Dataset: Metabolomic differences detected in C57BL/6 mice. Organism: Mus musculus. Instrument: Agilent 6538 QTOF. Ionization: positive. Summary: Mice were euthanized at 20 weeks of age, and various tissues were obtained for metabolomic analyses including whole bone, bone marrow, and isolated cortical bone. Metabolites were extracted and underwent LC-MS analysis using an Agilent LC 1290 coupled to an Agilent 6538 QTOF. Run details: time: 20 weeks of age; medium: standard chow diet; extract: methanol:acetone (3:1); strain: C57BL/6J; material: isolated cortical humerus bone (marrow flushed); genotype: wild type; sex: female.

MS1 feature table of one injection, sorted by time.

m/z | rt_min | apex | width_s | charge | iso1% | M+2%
245.133 | 6.95 | 1.9e3 | 20 | - | - | -
663.252 | 6.95 | 1.5e3 | 12 | - | - | -
268.268 | 6.95 | 1.3e3 | 12 | - | - | -
1063.657 | 6.95 | 1.1e3 | 7 | - | - | -
267.261 | 6.97 | 4.0e3 | 12 | - | - | -
560.300 | 6.97 | 3.9e3 | 7 | 1 | 44 | -
627.291 | 6.97 | 1.6e3 | 10 | - | - | -
151.121 | 6.97 | 1.6e3 | 11 | - | - | -
628.284 | 6.97 | 1.6e3 | 10 | - | - | -
291.644 | 6.97 | 1.4e3 | 10 | - | - | -
1065.674 | 6.97 | 1.2e3 | 8 | - | - | -
1041.675 | 6.99 | 2.9e3 | 7 | 1 | 46 | 25
600.264 | 6.99 | 2.5e3 | 15 | - | - | -
313.023 | 6.99 | 2.3e3 | 10 | - | - | -
1019.690 | 6.99 | 2.3e3 | 7 | - | - | -
1039.655 | 6.99 | 2.0e3 | 5 | 1 | 40 | -
182.958 | 6.99 | 1.7e3 | 105 | - | - | -
1085.642 | 6.99 | 1.6e3 | 8 | - | - | -
178.916 | 6.99 | 1.2e3 | 10 | - | - | -
1013.641 | 7.02 | 6.8e3 | 7 | 1 | 62 | -
576.275 | 7.02 | 6.6e3 | 8 | 1 | 33 | 55
316.021 | 7.02 | 5.4e3 | 11 | - | - | -
596.257 | 7.02 | 5.0e3 | 8 | 1 | 37 | 100
991.660 | 7.02 | 4.6e3 | 5 | 1 | 60 | -
280.073 | 7.02 | 4.0e3 | 12 | - | - | -
140.540 | 7.02 | 3.9e3 | 11 | - | - | -
267.642 | 7.02 | 3.5e3 | 8 | - | - | -
638.270 | 7.02 | 3.0e3 | 8 | - | - | -
618.239 | 7.02 | 2.6e3 | 5 | - | - | -
478.320 | 7.02 | 2.5e3 | 10 | - | - | -
260.156 | 7.02 | 2.4e3 | 8 | - | - | -
1037.642 | 7.02 | 2.2e3 | 5 | - | - | -
254.866 | 7.02 | 2.1e3 | 12 | - | - | -
116.970 | 7.02 | 2.0e3 | 15 | - | - | -
661.247 | 7.02 | 1.9e3 | 11 | - | - | -
282.014 | 7.02 | 1.8e3 | 12 | - | - | -
310.028 | 7.02 | 1.7e3 | 15 | - | - | -
315.026 | 7.02 | 1.7e3 | 12 | - | - | -
109.099 | 7.02 | 1.7e3 | 20 | - | - | -
540.296 | 7.02 | 1.4e3 | 7 | - | - | -
